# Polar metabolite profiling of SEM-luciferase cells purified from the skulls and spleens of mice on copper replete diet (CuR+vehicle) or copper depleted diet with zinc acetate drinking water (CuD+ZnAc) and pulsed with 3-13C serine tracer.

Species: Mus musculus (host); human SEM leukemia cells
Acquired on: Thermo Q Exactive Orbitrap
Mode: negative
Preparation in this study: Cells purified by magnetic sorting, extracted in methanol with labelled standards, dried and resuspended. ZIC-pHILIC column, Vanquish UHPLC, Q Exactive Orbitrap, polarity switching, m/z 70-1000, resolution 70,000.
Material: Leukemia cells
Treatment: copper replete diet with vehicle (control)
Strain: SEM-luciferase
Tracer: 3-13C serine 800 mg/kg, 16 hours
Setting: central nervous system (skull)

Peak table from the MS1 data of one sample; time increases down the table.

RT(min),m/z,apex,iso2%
11.33,929.303,2.0e5,-
11.33,203.984,1.9e5,-
11.33,259.008,1.6e5,-
11.33,262.026,1.2e5,-
11.33,185.046,1.2e5,-
11.35,263.022,5.2e5,-
11.35,233.012,2.9e5,-
11.35,263.005,2.9e5,-
11.35,89.011,2.7e5,-
11.35,128.968,2.1e5,-
11.35,228.922,1.5e5,-
11.35,125.036,1.5e5,-
11.37,148.955,3.1e6,-
11.37,265.021,1.8e6,-
11.37,273.007,1.8e6,-
11.37,289.002,1.4e6,-
11.37,200.966,1.4e6,-
11.37,298.918,1.3e6,-
11.37,132.995,8.1e5,-
11.37,391.053,7.2e5,-
11.37,202.942,6.3e5,-
11.37,221.939,5.2e5,-
11.37,245.012,4.5e5,-
11.37,288.005,4.0e5,-
11.37,335.063,3.5e5,-
11.37,291.017,3.1e5,-
11.37,88.966,2.9e5,-
11.37,126.944,2.9e5,-
11.37,322.972,2.8e5,-
11.37,201.052,2.7e5,-
11.37,510.957,2.7e5,-
11.37,131.999,2.3e5,-
11.37,154.948,2.1e5,-
11.37,172.971,2.1e5,-
11.37,282.958,1.9e5,-
11.37,384.990,1.3e5,-
11.37,513.092,1.3e5,-
11.37,241.218,1.3e5,-
11.37,232.925,1.1e5,-
11.37,211.002,1.1e5,-
11.39,89.992,2.9e6,-
11.39,312.944,3.0e5,-
11.39,208.947,2.8e5,-
11.39,261.007,2.6e5,-
11.39,279.000,1.7e5,-
11.39,149.955,1.7e5,-
11.39,320.925,1.4e5,-
11.39,114.985,1.1e5,-
11.39,110.036,1.0e5,-
11.41,110.970,1.9e6,-
11.41,90.992,1.1e6,-
11.41,88.991,9.5e5,-
11.41,204.980,8.0e5,-
11.41,209.977,7.2e5,-
11.41,272.010,5.3e5,-
11.41,88.992,4.5e5,-
11.41,465.984,3.7e5,-
11.41,175.018,3.1e5,-
11.41,150.963,1.9e5,-
11.41,235.027,1.8e5,-
11.41,211.973,1.6e5,-
11.41,88.994,1.6e5,-
11.41,345.059,1.5e5,-
11.41,148.968,1.5e5,-
11.41,81.046,1.4e5,-
11.43,210.973,2.8e6,-
11.43,588.078,1.2e6,-
11.43,88.991,8.9e5,-
11.43,281.016,8.0e5,-
11.43,155.035,3.4e5,-
11.43,293.535,3.2e5,-
11.43,364.053,3.2e5,-
11.43,89.011,2.1e5,-
11.43,337.332,1.9e5,-
11.43,144.997,1.9e5,-
11.43,171.103,1.8e5,-
11.43,291.036,1.1e5,-
11.43,471.100,1.0e5,-
11.45,215.057,7.7e5,-
11.45,214.000,2.1e5,-
11.45,251.078,1.8e5,-
11.45,112.052,1.3e5,-
11.47,288.950,2.0e6,-
11.47,201.041,1.1e6,-
11.47,287.954,5.7e5,-
11.47,203.020,5.7e5,-
11.47,175.034,3.0e5,-
11.47,198.955,2.3e5,-
11.47,289.950,2.3e5,-
11.47,366.928,2.0e5,-
11.47,287.924,1.7e5,-
11.47,171.067,1.5e5,-
11.47,208.986,1.3e5,-
11.49,303.037,9.6e5,-
11.49,270.940,7.5e5,-
11.49,589.081,3.1e5,-
11.49,348.918,2.2e5,-
11.49,273.026,2.0e5,-
11.49,423.079,2.0e5,-
11.49,202.036,1.5e5,-
11.49,179.036,1.3e5,-
11.51,611.149,2.9e6,10
11.51,166.976,2.0e6,-
11.51,205.000,8.9e5,-
11.51,198.000,4.9e5,-
11.51,617.156,3.7e5,-
11.51,269.943,2.7e5,-
11.51,235.010,2.1e5,-
11.51,308.073,2.1e5,-
11.51,248.078,1.6e5,-
11.51,433.063,1.4e5,-
11.51,213.078,1.2e5,-
11.51,257.031,9.8e4,-
11.53,134.048,2.2e6,-
11.53,305.070,1.3e6,-
11.53,408.048,1.0e6,-
11.53,153.992,7.1e5,-
11.53,208.938,3.3e5,-
11.53,231.015,2.6e5,-
11.53,320.063,2.0e5,-
11.53,633.130,1.9e5,-
11.53,328.981,1.7e5,-
11.53,425.095,1.7e5,-
11.53,306.068,1.6e5,-
11.53,425.039,1.5e5,-
11.53,359.003,1.1e5,-
11.53,139.976,1.1e5,-
11.55,614.152,5.8e5,-
11.55,562.950,3.5e5,-
11.55,158.010,2.2e5,-
11.55,134.916,1.9e5,-
11.55,306.571,1.8e5,-
11.55,135.971,1.8e5,-
11.55,304.040,1.7e5,-
11.55,91.040,1.4e5,-
11.55,237.078,1.3e5,-
11.56,272.042,5.8e5,-
11.56,201.136,2.8e5,-
11.56,231.052,2.6e5,-
11.56,170.994,2.2e5,-
11.56,762.100,1.7e5,-
11.56,124.999,1.1e5,-
11.56,186.041,1.1e5,-
11.58,216.910,8.9e5,-
11.58,138.971,8.1e5,-
11.58,272.993,4.0e5,-
11.58,264.943,2.3e5,-
11.58,237.125,1.9e5,-
11.60,186.005,3.0e6,-
11.60,125.025,2.9e6,-
11.60,492.934,1.4e6,17
11.60,261.073,4.6e5,-
11.60,336.860,1.5e5,-
11.60,304.983,1.4e5,-
11.62,118.942,1.5e6,-
11.62,184.062,2.1e5,-
11.62,383.998,1.8e5,-
11.62,208.986,1.7e5,-
11.62,168.031,1.6e5,-
11.62,108.046,1.3e5,-
11.62,158.935,1.1e5,-
11.62,104.035,1.0e5,-
11.64,194.928,1.0e6,-
11.64,380.545,5.0e5,-
11.64,319.990,3.2e5,-
11.64,396.972,2.5e5,-
11.64,174.938,1.9e5,-
11.64,200.009,1.7e5,-
11.64,185.969,1.6e5,-
11.64,128.011,1.6e5,-
11.64,196.924,1.5e5,-
11.64,229.047,1.5e5,-
11.64,306.999,1.1e5,-
11.64,139.052,1.1e5,-
11.66,142.015,1.4e6,-
11.66,98.956,8.0e5,-
11.66,191.010,4.9e5,-
11.66,141.020,4.3e5,-
11.66,247.058,3.4e5,-
11.66,374.043,3.2e5,-
11.66,321.002,2.8e5,-
11.66,431.015,2.7e5,-
11.66,313.983,2.5e5,-
11.66,298.157,1.7e5,-
11.66,100.004,1.6e5,-
11.66,139.023,1.6e5,-
11.66,99.020,1.2e5,-
11.66,150.002,1.2e5,-
11.66,365.055,1.1e5,-
11.68,125.025,3.7e6,-
11.68,416.029,4.1e5,-
11.68,434.040,2.3e5,-
11.68,187.008,2.3e5,-
11.68,335.017,2.3e5,-
11.68,180.031,1.7e5,-
11.68,265.057,1.0e5,-
11.70,78.959,1.2e6,-
11.70,375.039,1.1e6,-
11.70,365.037,1.1e6,-
11.70,98.967,6.5e5,-
11.70,407.029,3.5e5,-
11.70,212.990,3.2e5,-
11.70,163.062,1.8e5,-
11.70,112.052,1.5e5,-
11.70,195.030,1.5e5,-
11.70,380.987,1.3e5,-
11.70,221.155,1.2e5,-
11.70,177.020,1.2e5,-
11.70,291.027,1.1e5,-
11.72,191.013,8.7e5,-
11.72,463.005,2.4e5,-
11.72,191.091,2.0e5,-
11.72,539.985,2.0e5,-
11.72,287.923,1.6e5,-
11.72,157.087,1.5e5,-
11.72,81.046,1.4e5,-
11.72,97.030,9.8e4,-
11.74,391.034,3.4e6,-
11.74,504.946,7.1e5,-
11.74,213.002,5.2e5,-
11.74,308.980,4.4e5,-
11.74,318.048,3.6e5,-
11.74,297.884,3.1e5,-
11.74,252.961,2.8e5,-
11.74,392.905,2.7e5,-
11.74,233.031,2.6e5,-
11.74,566.083,1.5e5,-
11.74,113.036,1.4e5,-
11.76,87.009,1.7e6,-
11.76,390.038,8.8e5,-
11.76,496.989,7.6e5,-
11.76,323.030,6.2e5,-
11.76,288.988,4.6e5,-
11.76,159.067,2.0e5,-
11.76,611.991,1.9e5,-
11.76,185.046,1.4e5,-
11.76,182.964,1.3e5,-
11.76,146.018,1.2e5,-
11.78,101.025,3.1e6,-
11.78,251.962,2.7e6,-
11.78,504.930,2.4e6,16
11.78,294.994,2.0e6,-
11.78,362.052,6.0e5,-
11.78,273.465,4.3e5,-
11.78,493.947,4.2e5,-
11.78,533.060,3.5e5,-
11.78,602.914,3.0e5,-
11.78,180.522,2.9e5,-
11.78,464.001,2.6e5,-
11.78,405.001,2.6e5,-
11.78,220.505,2.3e5,-
11.78,158.926,2.2e5,-
11.78,94.993,2.2e5,-
11.78,94.030,1.6e5,-
11.78,313.165,1.3e5,-
11.78,521.061,1.3e5,-
11.80,293.998,5.2e5,-
11.80,526.912,2.2e5,-
11.80,231.000,2.2e5,-
11.80,112.004,1.9e5,-
11.80,310.970,1.9e5,-
11.80,199.978,1.6e5,-
11.82,371.976,2.5e5,-
11.82,130.999,2.2e5,-
11.82,331.032,2.1e5,-
11.82,190.950,2.0e5,-
11.82,291.036,1.9e5,-
11.82,269.132,1.4e5,-
11.84,372.972,6.9e5,-
11.84,404.000,6.8e5,-
11.84,211.002,3.6e5,-
11.84,131.024,2.1e5,-
11.84,435.080,1.9e5,-
11.84,185.083,1.8e5,-
11.84,191.093,1.6e5,-
11.84,200.998,1.5e5,-
11.86,290.968,1.6e6,-
11.86,207.015,9.1e5,-
11.86,181.014,7.8e5,-
11.86,168.991,4.8e5,-
11.87,124.004,2.7e5,-
11.87,337.042,2.6e5,-
11.87,259.055,2.4e5,-
11.87,241.013,1.8e5,-
11.87,175.062,1.7e5,-
11.87,156.013,1.5e5,-
11.89,363.036,2.3e6,-
11.89,461.904,3.1e5,-
11.89,277.145,1.9e5,-
11.91,153.990,2.0e6,-
11.91,277.057,7.3e5,-
11.91,305.052,5.4e5,-
11.91,300.037,4.6e5,-
11.91,170.996,2.8e5,-
11.91,101.061,2.3e5,-
11.93,123.994,3.4e5,-
11.95,359.027,1.5e6,-
11.95,153.945,6.0e5,-
11.95,139.990,3.9e5,-
11.97,604.072,1.3e6,-
11.97,197.911,1.1e6,-
11.97,154.048,8.3e5,-
11.97,78.959,6.3e5,-
11.97,164.018,5.8e5,-
11.97,474.899,5.7e5,-
11.97,339.993,4.2e5,-
11.97,161.036,4.2e5,-
11.97,153.985,3.7e5,-
11.97,123.987,3.4e5,-
11.99,153.992,2.2e6,-
11.99,154.008,5.8e5,-
11.99,459.907,5.4e5,-
11.99,182.994,3.0e5,-
12.01,135.987,2.6e6,-
12.01,98.490,2.5e6,-
12.01,219.969,2.2e6,-
12.01,107.992,2.1e6,-
12.01,421.064,1.4e6,-
12.01,126.986,1.1e6,-
12.01,107.996,8.6e5,-
12.01,321.047,5.9e5,-
12.01,155.977,5.9e5,-
12.01,344.978,5.4e5,-
12.01,154.981,4.3e5,-
12.01,98.991,3.8e5,-
12.01,91.717,3.7e5,-
12.01,96.004,3.3e5,-
12.03,168.984,3.1e6,-
12.03,139.994,3.0e6,-
12.03,460.902,1.6e6,-
12.03,247.010,1.1e6,-
12.03,82.996,8.6e5,-
12.03,201.041,5.4e5,-
12.03,193.008,5.0e5,-
12.03,91.717,3.6e5,-
12.03,476.896,3.4e5,-
12.03,95.014,3.4e5,-
12.03,105.022,2.7e5,-
12.03,87.020,2.5e5,-
12.03,109.012,2.5e5,-
12.05,138.986,3.6e6,-
12.05,156.001,1.6e6,-
12.05,197.914,1.4e6,-
12.05,167.989,4.7e5,-
12.05,201.987,3.4e5,-
12.07,458.904,3.1e6,-
12.07,154.004,2.8e6,-
12.07,80.965,1.8e6,-
12.07,154.006,1.0e6,-
12.07,453.090,7.4e5,-
12.07,418.964,5.6e5,-
12.07,213.987,3.7e5,-
12.07,235.943,3.1e5,-
12.07,136.990,2.7e5,-
12.07,410.048,2.5e5,-
12.07,106.967,2.4e5,-
12.09,151.994,2.8e6,-
12.09,108.004,2.2e6,-
12.09,198.060,1.1e6,-
12.09,107.000,7.9e5,-
12.09,503.947,6.3e5,-
12.09,124.999,5.9e5,-
12.09,156.004,5.8e5,-
12.09,317.937,5.0e5,-
12.09,171.988,2.8e5,-
12.11,125.007,2.2e6,-
12.11,236.998,5.9e5,-
12.11,187.025,5.0e5,-
12.11,269.213,2.6e5,-
12.11,313.166,2.1e5,-
12.13,251.470,1.4e6,-
12.13,107.000,7.6e5,-
12.13,171.103,2.9e5,-
12.15,402.012,1.9e6,-
12.15,337.042,9.6e5,-
12.15,503.962,4.8e5,-
12.17,357.028,3.8e5,-
12.17,98.956,2.7e5,-
12.17,373.024,2.5e5,-
12.18,349.043,8.4e5,-
12.18,408.048,3.5e5,-
12.18,153.020,3.0e5,-
12.18,431.049,2.8e5,-
12.18,153.948,2.2e5,-
12.20,381.050,8.2e5,-
12.20,307.990,3.2e5,-
12.20,217.036,3.0e5,-
12.20,322.046,2.5e5,-
12.20,129.092,2.3e5,-
12.20,380.053,2.3e5,-
12.20,74.007,1.7e5,-
12.22,462.068,2.6e6,-
12.22,230.530,2.4e6,-
12.22,85.030,2.2e6,-
12.22,259.047,6.9e5,-
12.22,461.059,5.6e5,-
12.22,73.030,3.9e5,-
12.22,340.061,2.0e5,-
12.22,127.052,1.3e5,-
12.24,80.965,1.6e6,-
